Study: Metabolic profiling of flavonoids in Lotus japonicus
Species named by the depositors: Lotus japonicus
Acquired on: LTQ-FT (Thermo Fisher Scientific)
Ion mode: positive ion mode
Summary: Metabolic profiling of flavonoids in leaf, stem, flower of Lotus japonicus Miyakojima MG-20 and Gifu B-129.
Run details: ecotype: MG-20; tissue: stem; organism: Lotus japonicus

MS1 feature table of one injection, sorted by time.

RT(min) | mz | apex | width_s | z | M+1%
4.91 | 317.1821 | 9.3e4 | 26 | 1 | 20
4.92 | 265.0166 | 1.2e5 | 5 | - | -
4.92 | 255.9451 | 1.1e5 | 5 | - | -
4.95 | 391.4385 | 1.9e4 | 17 | - | -
4.97 | 410.9528 | 6.2e4 | 18 | - | -
4.97 | 301.9508 | 2.6e4 | 14 | - | -
4.97 | 629.8438 | 2.3e4 | 16 | - | -
4.99 | 282.9918 | 5.7e4 | 12 | - | -
4.99 | 816.9896 | 5.7e4 | 22 | 1 | 36
4.99 | 483.9071 | 4.0e4 | 17 | - | -
4.99 | 447.4298 | 3.1e4 | 16 | 2 | 53
4.99 | 394.9751 | 2.3e4 | 17 | - | -
4.99 | 463.9089 | 1.9e4 | 7 | - | -
5.00 | 267.0142 | 4.5e4 | 11 | - | -
5.00 | 385.9037 | 4.3e4 | 17 | - | -
5.02 | 255.9452 | 1.3e5 | 8 | - | -
5.02 | 271.1890 | 7.3e4 | 5 | - | -
5.02 | 398.4283 | 7.1e4 | 14 | - | -
5.02 | 390.4395 | 7.0e4 | 15 | - | -
5.02 | 455.4187 | 6.9e4 | 14 | 2 | 31
5.02 | 426.9305 | 6.8e4 | 16 | - | -
5.02 | 333.4489 | 4.1e4 | 14 | - | -
5.02 | 528.3871 | 3.9e4 | 14 | - | -
5.02 | 520.3982 | 3.6e4 | 13 | - | -
5.02 | 312.0253 | 2.8e4 | 15 | - | -
5.02 | 285.9731 | 2.6e4 | 5 | - | -
5.02 | 812.9953 | 2.4e4 | 24 | - | -
5.03 | 257.9782 | 9.6e4 | 14 | 1 | 12
5.03 | 499.8847 | 6.6e4 | 16 | - | -
5.03 | 814.9925 | 5.9e4 | 30 | 1 | 31
5.03 | 369.9261 | 5.4e4 | 18 | - | -
5.03 | 406.4171 | 2.5e4 | 12 | - | -
5.03 | 341.4377 | 2.4e4 | 9 | - | -
5.05 | 463.4076 | 5.0e4 | 14 | - | -
5.05 | 301.9509 | 2.8e4 | 5 | - | -
5.05 | 515.8625 | 2.4e4 | 14 | - | -
5.05 | 439.9341 | 1.9e4 | 4 | - | -
5.09 | 266.0174 | 5.5e4 | 14 | - | -
5.11 | 356.9405 | 7.6e4 | 15 | - | -
5.11 | 348.9517 | 5.2e4 | 12 | - | -
5.11 | 283.9725 | 2.1e4 | 10 | - | -
5.12 | 481.8883 | 3.4e4 | 5 | - | -
5.12 | 424.8981 | 3.2e4 | 6 | - | -
5.12 | 359.9188 | 3.1e4 | 7 | - | -
5.12 | 348.9340 | 3.1e4 | 8 | - | -
5.12 | 323.4418 | 2.7e4 | 6 | - | -
5.14 | 271.4479 | 3.5e4 | 9 | - | -
5.14 | 479.9919 | 3.2e4 | 37 | - | -
5.14 | 351.9300 | 2.6e4 | 6 | - | -
5.14 | 546.8681 | 2.1e4 | 10 | - | -
5.15 | 291.9613 | 3.4e4 | 10 | - | -
5.15 | 432.8869 | 3.2e4 | 6 | - | -
5.17 | 416.9092 | 4.9e4 | 8 | - | -
5.17 | 364.9294 | 3.5e4 | 15 | - | -
5.18 | 255.9451 | 9.5e4 | 6 | - | -
5.18 | 317.1822 | 8.8e4 | 18 | - | -
5.18 | 266.0184 | 3.9e4 | 5 | - | -
5.18 | 393.4176 | 3.6e4 | 15 | - | -
5.18 | 458.3969 | 3.0e4 | 16 | - | -
5.18 | 484.9809 | 3.0e4 | 19 | - | -
5.18 | 401.4065 | 2.4e4 | 10 | - | -
5.18 | 429.9086 | 1.9e4 | 12 | - | -
5.21 | 421.9199 | 3.2e4 | 13 | - | -
5.23 | 515.3869 | 2.2e4 | 7 | 2 | 49
5.24 | 361.9510 | 3.7e4 | 5 | - | -
5.26 | 267.0142 | 5.1e4 | 17 | - | -
5.26 | 531.3655 | 3.2e4 | 7 | - | -
5.29 | 257.9782 | 1.0e5 | 5 | - | -
5.30 | 455.9197 | 2.9e4 | 10 | 2 | 78
5.30 | 275.1351 | 2.7e4 | 42 | - | -
5.30 | 515.8624 | 2.5e4 | 14 | - | -
5.30 | 382.4507 | 2.4e4 | 15 | - | -
5.32 | 426.9305 | 8.7e4 | 16 | - | -
5.32 | 282.9918 | 8.0e4 | 11 | - | -
5.32 | 394.9753 | 2.5e4 | 13 | - | -
5.33 | 463.4076 | 6.8e4 | 13 | - | -
5.33 | 385.9037 | 5.4e4 | 15 | - | -
5.33 | 291.1127 | 5.0e4 | 36 | - | -
5.33 | 273.9558 | 4.1e4 | 15 | - | -
5.33 | 312.0254 | 3.5e4 | 15 | - | -
5.33 | 406.4171 | 3.5e4 | 11 | - | -
5.33 | 301.9508 | 3.5e4 | 11 | - | -
5.35 | 390.4395 | 8.1e4 | 14 | 1 | 33
5.35 | 418.9418 | 2.9e4 | 8 | - | -
5.35 | 341.4379 | 2.8e4 | 15 | - | -
5.37 | 257.9782 | 1.1e5 | 5 | 1 | 13
5.37 | 398.4283 | 8.9e4 | 14 | - | -
5.37 | 499.8847 | 7.7e4 | 13 | - | -
5.37 | 281.9951 | 7.7e4 | 18 | - | -
5.37 | 455.4188 | 7.5e4 | 14 | - | -
5.37 | 267.0142 | 6.3e4 | 8 | - | -
5.37 | 361.9512 | 5.5e4 | 12 | - | -
5.37 | 528.3870 | 5.2e4 | 14 | - | -
5.37 | 447.4299 | 3.7e4 | 13 | - | -
5.37 | 629.8436 | 3.1e4 | 13 | - | -
5.37 | 334.1632 | 2.5e4 | 40 | - | -
5.37 | 512.4095 | 2.5e4 | 12 | - | -
5.38 | 410.9529 | 7.7e4 | 15 | - | -
5.38 | 252.2179 | 4.4e4 | 7 | - | -
5.38 | 520.3981 | 4.2e4 | 13 | - | -
5.38 | 333.4490 | 3.9e4 | 14 | - | -
5.38 | 483.9071 | 3.6e4 | 15 | - | -
5.38 | 471.3967 | 3.6e4 | 10 | - | -
5.38 | 353.9625 | 2.4e4 | 15 | - | -
5.38 | 325.4601 | 2.2e4 | 8 | - | -
5.38 | 564.8647 | 2.1e4 | 7 | - | -
5.40 | 482.9835 | 9.7e4 | 42 | - | -
5.40 | 369.9261 | 6.0e4 | 16 | - | -
5.40 | 285.9732 | 3.1e4 | 16 | - | -
5.41 | 301.9508 | 2.7e4 | 5 | - | -
5.43 | 613.8659 | 2.3e4 | 15 | - | -
5.44 | 272.1924 | 9.3e4 | 4 | - | -
5.44 | 271.1849 | 3.1e4 | 5 | - | -
5.44 | 431.9093 | 2.4e4 | 19 | - | -
5.52 | 1123.6881 | 7.0e4 | 15 | 1 | 69
5.52 | 505.3639 | 4.5e4 | 10 | 1 | 26
5.52 | 288.9232 | 2.1e4 | 6 | - | -
5.53 | 257.1635 | 5.4e4 | 3 | - | -
5.55 | 300.8852 | 3.8e4 | 4 | - | -
5.55 | 294.9402 | 3.7e4 | 6 | - | -
5.55 | 352.8992 | 2.8e4 | 8 | - | -
5.55 | 362.9280 | 2.3e4 | 7 | - | -
5.56 | 284.9114 | 2.8e4 | 9 | - | -
5.56 | 378.9021 | 2.6e4 | 7 | - | -
5.56 | 504.8489 | 2.4e4 | 6 | - | -
5.56 | 420.8871 | 2.0e4 | 7 | - | -
5.56 | 326.8883 | 1.9e4 | 7 | - | -
5.58 | 368.8732 | 5.1e4 | 8 | - | -
5.58 | 273.1374 | 5.0e4 | 3 | - | -
5.58 | 310.9143 | 3.4e4 | 9 | - | -
5.58 | 316.8593 | 3.0e4 | 5 | - | -
5.58 | 426.8322 | 2.9e4 | 8 | - | -
5.58 | 436.8611 | 2.8e4 | 8 | - | -
5.58 | 510.7945 | 2.4e4 | 6 | - | -
5.58 | 494.8202 | 2.3e4 | 7 | - | -
5.58 | 562.8082 | 2.2e4 | 7 | - | -
5.58 | 452.8353 | 1.9e4 | 7 | - | -
5.60 | 578.7821 | 2.1e4 | 7 | - | -
5.61 | 300.8854 | 4.7e4 | 6 | - | -
5.61 | 290.8564 | 3.7e4 | 6 | - | -
5.61 | 570.7507 | 2.5e4 | 6 | - | -
5.61 | 1140.6650 | 2.5e4 | 11 | 1 | 53
5.63 | 316.8594 | 3.3e4 | 6 | - | -
5.63 | 384.8473 | 3.1e4 | 8 | - | -
5.63 | 376.8154 | 2.9e4 | 8 | - | -
5.63 | 360.8414 | 2.3e4 | 9 | - | -
5.63 | 418.8004 | 2.2e4 | 7 | - | -
5.63 | 502.7625 | 2.1e4 | 8 | - | -
5.63 | 416.8034 | 2.0e4 | 9 | - | -
5.63 | 558.7242 | 1.9e4 | 6 | - | -
5.64 | 374.8184 | 4.1e4 | 8 | - | -
5.64 | 358.8444 | 3.4e4 | 8 | - | -
5.64 | 432.7775 | 2.7e4 | 7 | - | -
5.64 | 560.7217 | 2.6e4 | 6 | - | -
5.64 | 442.8063 | 2.6e4 | 7 | - | -
5.64 | 500.7654 | 2.5e4 | 7 | - | -
5.64 | 492.7337 | 2.4e4 | 8 | - | -
5.64 | 568.7536 | 1.9e4 | 6 | - | -
5.66 | 306.8305 | 4.3e4 | 10 | - | -
5.66 | 364.7895 | 3.1e4 | 9 | - | -
5.66 | 576.6960 | 2.6e4 | 6 | - | -
5.66 | 434.7746 | 2.5e4 | 8 | - | -
5.66 | 350.8126 | 2.3e4 | 8 | - | -
5.66 | 292.8536 | 2.2e4 | 9 | - | -
5.66 | 448.7513 | 2.2e4 | 9 | - | -
5.66 | 308.8274 | 2.1e4 | 7 | - | -
5.66 | 550.6926 | 2.0e4 | 6 | - | -
5.67 | 257.1636 | 7.0e4 | 14 | 1 | 15
5.67 | 366.7866 | 3.6e4 | 8 | - | -
5.67 | 424.7457 | 2.9e4 | 8 | - | -
5.67 | 348.8155 | 2.8e4 | 7 | - | -
5.67 | 280.8277 | 2.7e4 | 7 | - | -
5.67 | 254.8167 | 2.6e4 | 4 | - | -
5.67 | 634.6552 | 2.4e4 | 7 | - | -
5.67 | 566.6668 | 2.3e4 | 7 | - | -
5.67 | 422.7486 | 2.1e4 | 7 | - | -
5.67 | 450.7487 | 2.1e4 | 8 | - | -
5.67 | 490.7367 | 2.1e4 | 6 | - | -
5.67 | 624.6243 | 1.9e4 | 7 | - | -
5.69 | 354.7607 | 2.7e4 | 6 | - | -
5.69 | 582.6413 | 2.4e4 | 8 | - | -
5.69 | 508.7078 | 2.3e4 | 7 | - | -
5.69 | 282.8247 | 2.2e4 | 7 | - | -
5.69 | 558.6352 | 2.0e4 | 5 | - | -
5.69 | 414.7167 | 2.0e4 | 6 | - | -
5.69 | 482.7045 | 1.9e4 | 4 | - | -
5.69 | 442.7172 | 1.9e4 | 6 | - | -
5.70 | 296.8017 | 3.8e4 | 6 | - | -
5.70 | 298.7987 | 3.6e4 | 6 | - | -
5.70 | 372.7319 | 3.5e4 | 6 | - | -
5.70 | 498.6789 | 2.9e4 | 6 | - | -
5.70 | 356.7577 | 2.6e4 | 6 | - | -
5.70 | 288.7698 | 2.4e4 | 4 | - | -
5.70 | 430.6910 | 2.3e4 | 6 | - | -
5.70 | 556.6368 | 2.3e4 | 6 | - | -
5.70 | 572.6121 | 2.2e4 | 6 | - | -
5.72 | 314.7727 | 3.1e4 | 6 | - | -
5.72 | 440.7198 | 2.9e4 | 6 | - | -
5.72 | 504.6241 | 2.6e4 | 5 | - | -
5.72 | 514.6529 | 2.6e4 | 6 | - | -
5.72 | 370.7347 | 2.5e4 | 5 | - | -
5.72 | 388.7059 | 2.4e4 | 4 | - | -
5.72 | 446.6650 | 2.3e4 | 3 | - | -
5.72 | 432.6879 | 2.2e4 | 6 | - | -
5.72 | 500.6759 | 2.0e4 | 7 | - | -
5.72 | 574.6094 | 2.0e4 | 5 | - | -
5.72 | 590.5845 | 2.0e4 | 5 | - | -
5.72 | 438.7226 | 2.0e4 | 8 | - | -
5.72 | 530.6271 | 2.0e4 | 6 | - | -
5.72 | 308.8275 | 2.0e4 | 5 | - | -
5.72 | 516.6502 | 1.9e4 | 6 | - | -
5.73 | 254.8168 | 5.4e4 | 4 | - | -
5.73 | 312.7757 | 4.4e4 | 6 | - | -
5.73 | 256.8138 | 3.4e4 | 5 | - | -
5.73 | 380.7637 | 3.0e4 | 7 | - | -
5.73 | 456.6939 | 2.8e4 | 4 | - | -
5.73 | 382.7607 | 2.6e4 | 8 | - | -
5.73 | 598.6159 | 2.5e4 | 6 | - | -
5.73 | 396.7376 | 2.4e4 | 6 | - | -
5.73 | 398.7349 | 2.3e4 | 6 | - | -
5.73 | 540.6561 | 2.0e4 | 4 | - | -
5.73 | 524.6820 | 1.9e4 | 7 | - | -
5.75 | 264.8457 | 6.2e4 | 5 | - | -
5.75 | 322.8046 | 5.0e4 | 7 | - | -
5.75 | 332.8335 | 4.0e4 | 4 | - | -
5.75 | 390.7926 | 3.2e4 | 5 | - | -
5.75 | 406.7665 | 2.8e4 | 5 | - | -
5.75 | 338.7786 | 2.8e4 | 5 | - | -
5.75 | 324.8016 | 2.7e4 | 5 | - | -
5.75 | 392.7898 | 2.0e4 | 9 | - | -
5.75 | 464.7255 | 2.0e4 | 5 | - | -
5.76 | 258.9005 | 3.8e4 | 4 | - | -
5.76 | 274.8745 | 3.3e4 | 5 | - | -
5.76 | 342.8623 | 2.9e4 | 3 | - | -
5.76 | 326.8884 | 2.6e4 | 3 | - | -
5.76 | 400.8215 | 2.6e4 | 5 | - | -
5.80 | 420.9689 | 4.8e4 | 4 | - | -
5.80 | 575.0060 | 4.4e4 | 4 | - | -
5.80 | 1139.6634 | 3.7e4 | 9 | - | -
5.80 | 266.9323 | 3.6e4 | 6 | - | -
5.80 | 282.9064 | 2.8e4 | 5 | - | -
5.80 | 250.9583 | 2.8e4 | 6 | - | -
5.80 | 494.9020 | 2.8e4 | 4 | - | -
5.80 | 648.9398 | 2.5e4 | 4 | - | -
5.80 | 496.8991 | 2.3e4 | 5 | - | -
5.80 | 331.0617 | 2.1e4 | 5 | - | -
5.81 | 363.0097 | 8.8e4 | 6 | - | -
5.81 | 517.0464 | 7.7e4 | 5 | - | -
5.81 | 347.0357 | 7.5e4 | 5 | - | -
5.81 | 309.0795 | 6.8e4 | 6 | - | -
5.81 | 501.0722 | 6.3e4 | 5 | - | -
5.81 | 590.9800 | 4.4e4 | 4 | - | -
5.81 | 633.1272 | 3.9e4 | 4 | - | -
5.81 | 671.0834 | 3.6e4 | 4 | - | -
5.81 | 378.9838 | 3.4e4 | 5 | - | -
5.81 | 436.9428 | 3.3e4 | 5 | - | -
5.81 | 655.1097 | 2.9e4 | 3 | - | -
5.81 | 687.0576 | 2.2e4 | 4 | - | -
5.81 | 404.9948 | 2.0e4 | 4 | - | -
5.81 | 606.9540 | 1.9e4 | 5 | - | -
5.83 | 479.0902 | 1.1e5 | 5 | - | -
5.83 | 495.0642 | 9.1e4 | 4 | - | -
5.83 | 463.1161 | 4.6e4 | 4 | - | -
5.83 | 287.0975 | 4.6e4 | 5 | - | -
5.83 | 649.1012 | 3.7e4 | 4 | - | -
5.83 | 511.0382 | 2.1e4 | 4 | - | -
5.84 | 399.1464 | 6.5e4 | 5 | 1 | 19
5.84 | 381.2614 | 3.1e4 | 5 | - | -
5.84 | 303.0716 | 3.1e4 | 4 | - | -
5.87 | 252.2180 | 6.3e4 | 6 | - | -
5.87 | 250.2104 | 3.9e4 | 4 | - | -
5.87 | 266.1609 | 2.3e4 | 5 | - | -
5.90 | 1101.7045 | 2.6e4 | 9 | - | -
5.92 | 338.2552 | 3.7e4 | 8 | - | -
5.99 | 345.0977 | 2.7e4 | 7 | - | -
6.00 | 263.9949 | 2.2e4 | 7 | - | -
6.00 | 279.0488 | 2.1e4 | 4 | - | -
6.00 | 300.1302 | 2.0e4 | 6 | - | -
6.04 | 328.1250 | 6.2e4 | 3 | - | -
6.07 | 358.1360 | 8.4e4 | 7 | 1 | 14
6.07 | 252.2179 | 4.4e4 | 5 | 1 | 16
6.09 | 271.1891 | 7.1e4 | 10 | - | -
6.09 | 295.1148 | 5.9e4 | 5 | 1 | 10
6.09 | 504.1585 | 5.3e4 | 8 | 1 | 13
6.09 | 344.1203 | 3.5e4 | 9 | 1 | 9
6.10 | 328.1252 | 1.3e5 | 10 | 1 | 11
6.10 | 354.2138 | 1.1e5 | 8 | 1 | 15
6.10 | 652.2333 | 7.3e4 | 9 | 1 | 23
6.10 | 287.1631 | 5.5e4 | 8 | - | -
6.12 | 266.2337 | 3.4e4 | 10 | - | -
6.12 | 295.2685 | 2.8e4 | 12 | - | -
6.13 | 388.1468 | 2.8e4 | 11 | - | -
6.15 | 342.1410 | 7.8e4 | 8 | 1 | 14
6.15 | 401.1330 | 2.9e4 | 8 | 2 | 29
6.15 | 363.2772 | 2.8e4 | 6 | - | -
6.15 | 257.1983 | 2.5e4 | 6 | - | -
6.15 | 408.1408 | 2.2e4 | 6 | - | -
6.17 | 310.2237 | 4.1e4 | 4 | - | -
6.17 | 289.1042 | 4.0e4 | 4 | - | -
6.18 | 389.1672 | 7.6e4 | 8 | 1 | 16
6.18 | 301.1884 | 3.8e4 | 7 | - | -
6.18 | 394.1251 | 3.4e4 | 10 | - | -
6.18 | 326.1173 | 3.3e4 | 4 | - | -
6.18 | 397.1336 | 2.6e4 | 9 | - | -
6.20 | 455.1186 | 1.2e5 | 8 | 1 | 15
6.21 | 434.1890 | 1.0e5 | 8 | 1 | 15
6.21 | 357.1408 | 7.7e4 | 8 | 1 | 12
6.21 | 325.1098 | 3.8e4 | 7 | - | -
6.21 | 520.2265 | 2.3e4 | 6 | - | -
6.21 | 519.1949 | 2.1e4 | 6 | 1 | 26
6.23 | 387.1173 | 2.9e4 | 10 | - | -
6.26 | 383.1178 | 4.3e4 | 11 | 1 | 14
6.26 | 707.2261 | 2.2e4 | 10 | - | -
6.28 | 317.1833 | 3.7e4 | 7 | - | -
6.29 | 252.2180 | 7.2e4 | 9 | - | -
6.29 | 266.2337 | 2.9e4 | 5 | - | -
6.29 | 380.1093 | 2.5e4 | 8 | - | -
6.31 | 250.2104 | 2.9e4 | 10 | - | -
6.31 | 320.1354 | 1.9e4 | 6 | - | -
6.32 | 394.2818 | 1.2e5 | 8 | 1 | 20
6.32 | 360.1517 | 8.7e4 | 14 | 1 | 12
6.32 | 352.2346 | 4.8e4 | 8 | 1 | 19
6.32 | 291.1562 | 2.9e4 | 5 | - | -
6.32 | 326.1460 | 2.4e4 | 6 | - | -
6.34 | 365.1071 | 6.7e4 | 14 | - | -
6.34 | 381.0811 | 6.5e4 | 14 | 1 | 15
6.34 | 488.1998 | 4.6e4 | 7 | 1 | 24
6.34 | 505.1789 | 3.8e4 | 9 | 1 | 16
6.36 | 684.2597 | 3.4e4 | 8 | 1 | 26
6.36 | 705.1892 | 3.0e4 | 8 | 1 | 33
6.36 | 814.9936 | 2.1e4 | 9 | 1 | 31
6.37 | 252.2179 | 9.7e4 | 5 | 1 | 15
6.37 | 266.2337 | 7.4e4 | 5 | - | -
6.37 | 689.2153 | 4.1e4 | 8 | 1 | 24
6.37 | 275.1244 | 3.2e4 | 3 | - | -
6.39 | 308.1353 | 3.7e4 | 6 | - | -
6.39 | 329.1391 | 2.2e4 | 6 | - | -
6.40 | 377.0432 | 3.9e4 | 68 | - | -
6.40 | 1123.6875 | 2.8e4 | 20 | 1 | 72
6.40 | 502.2155 | 2.4e4 | 12 | - | -
6.42 | 271.1891 | 1.2e5 | 7 | 1 | 13
6.42 | 380.0339 | 7.6e4 | 68 | - | -
6.42 | 291.0698 | 6.1e4 | 4 | - | -
6.42 | 286.1143 | 3.8e4 | 4 | - | -
6.42 | 349.0470 | 3.5e4 | 5 | - | -
6.42 | 583.0187 | 2.1e4 | 6 | - | -
6.43 | 252.2179 | 1.2e5 | 6 | - | -
6.43 | 322.2965 | 3.2e4 | 19 | - | -
6.43 | 392.2660 | 2.1e4 | 7 | - | -
6.45 | 395.0967 | 9.2e4 | 7 | 1 | 15
6.45 | 287.1631 | 6.4e4 | 8 | - | -
6.45 | 735.2568 | 3.0e4 | 6 | - | -
6.45 | 518.2105 | 2.2e4 | 6 | - | -
6.47 | 271.1891 | 1.3e5 | 11 | 1 | 12
6.47 | 379.1227 | 1.0e5 | 7 | 1 | 17
6.47 | 266.2337 | 1.0e5 | 13 | 1 | 12
6.47 | 251.0771 | 4.0e4 | 6 | - | -
6.47 | 269.0878 | 2.6e4 | 4 | - | -
6.48 | 647.2039 | 4.8e4 | 8 | 1 | 25
6.48 | 469.3560 | 4.4e4 | 19 | - | -
6.48 | 379.0402 | 3.7e4 | 68 | - | -
6.48 | 625.2222 | 3.1e4 | 7 | - | -
6.50 | 295.2685 | 6.7e4 | 5 | - | -
6.50 | 810.4203 | 6.1e4 | 34 | 2 | 93
6.50 | 287.1631 | 6.0e4 | 9 | 1 | 15
6.51 | 349.2349 | 3.3e4 | 7 | - | -
6.51 | 300.1566 | 2.8e4 | 3 | - | -
6.53 | 286.1144 | 1.3e5 | 8 | 1 | 12
6.53 | 377.2564 | 1.2e5 | 7 | 1 | 20
6.53 | 307.0439 | 9.4e4 | 9 | - | -
6.53 | 391.2820 | 8.4e4 | 6 | 1 | 18
6.54 | 559.1510 | 8.7e4 | 7 | 1 | 15
6.54 | 537.1689 | 7.7e4 | 7 | 1 | 18
6.54 | 269.0879 | 4.0e4 | 8 | - | -
6.54 | 277.0905 | 3.8e4 | 5 | - | -
6.54 | 272.1351 | 3.1e4 | 6 | - | -
6.54 | 545.1719 | 2.8e4 | 6 | - | -
6.54 | 255.1085 | 2.2e4 | 6 | - | -
6.54 | 575.1250 | 2.1e4 | 6 | - | -
6.56 | 302.1724 | 2.1e4 | 5 | - | -
6.57 | 633.1887 | 8.2e4 | 4 | 1 | 21
6.57 | 322.1509 | 8.1e4 | 3 | 1 | 27
6.57 | 251.0772 | 7.1e4 | 8 | - | -
6.57 | 384.1518 | 5.1e4 | 6 | - | -
6.57 | 370.1725 | 4.0e4 | 6 | - | -
6.57 | 478.9888 | 3.1e4 | 12 | - | -
6.57 | 628.2331 | 3.0e4 | 5 | - | -
6.57 | 619.2092 | 2.7e4 | 5 | - | -
6.57 | 649.1622 | 2.1e4 | 3 | - | -
6.59 | 322.2238 | 7.8e4 | 7 | 1 | 15
6.59 | 582.0349 | 5.6e4 | 6 | 1 | 20
6.59 | 580.0372 | 3.5e4 | 7 | 1 | 22
6.61 | 1065.3203 | 5.5e4 | 17 | 1 | 39
6.61 | 362.0987 | 2.7e4 | 5 | - | -
6.61 | 449.1524 | 2.6e4 | 6 | - | -
6.61 | 704.7193 | 2.5e4 | 4 | - | -
6.61 | 275.1614 | 2.3e4 | 5 | - | -
6.62 | 490.1792 | 7.2e4 | 7 | - | -
6.62 | 1142.4297 | 5.2e4 | 4 | 1 | 54
6.64 | 326.1176 | 5.9e4 | 4 | - | -
